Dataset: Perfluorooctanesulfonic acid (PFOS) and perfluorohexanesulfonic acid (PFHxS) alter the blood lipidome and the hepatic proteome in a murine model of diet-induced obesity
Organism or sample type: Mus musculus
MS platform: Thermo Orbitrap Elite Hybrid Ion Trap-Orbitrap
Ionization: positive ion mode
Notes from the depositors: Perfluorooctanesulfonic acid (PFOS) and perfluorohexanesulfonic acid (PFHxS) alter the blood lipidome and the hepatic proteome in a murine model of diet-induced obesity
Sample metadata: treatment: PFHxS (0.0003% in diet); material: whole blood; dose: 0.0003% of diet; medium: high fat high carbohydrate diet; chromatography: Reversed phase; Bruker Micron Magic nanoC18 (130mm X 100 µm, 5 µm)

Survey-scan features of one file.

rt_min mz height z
41.05 947.219 5.8e3 1
41.05 1262.325 5.7e3 1
41.05 727.142 5.1e3 -
41.05 908.237 4.8e3 1
41.05 1021.238 4.3e3 1
41.05 711.126 4.2e3 -
41.05 580.105 4.1e3 -
41.05 365.114 4.1e3 -
41.05 1005.242 4.0e3 -
41.05 1151.280 4.0e3 1
41.05 1220.345 3.9e3 1
41.05 433.065 3.8e3 -
41.05 1150.323 3.6e3 -
41.05 930.224 3.1e3 -
41.05 1191.303 3.1e3 -
41.05 778.229 3.0e3 -
41.05 875.178 2.8e3 -
41.05 566.053 2.7e3 -
41.05 834.218 2.7e3 1
41.05 641.068 2.6e3 -
41.05 354.740 2.3e3 -
41.05 787.109 2.3e3 -
41.05 354.681 2.2e3 -
41.05 414.063 2.2e3 -
41.05 858.204 2.2e3 1
41.05 420.030 2.1e3 -
41.05 355.457 1.9e3 -
41.05 493.014 1.9e3 -
41.05 501.086 1.9e3 -
41.05 355.394 1.8e3 -
41.05 982.255 1.7e3 -
41.05 582.102 1.7e3 -
41.05 1335.344 1.7e3 -
41.05 785.145 1.6e3 -
41.05 1081.259 1.6e3 -
41.05 354.719 1.6e3 -
41.05 355.589 1.5e3 -
41.05 771.077 1.5e3 -
41.05 852.228 1.5e3 -
41.05 490.107 1.5e3 -
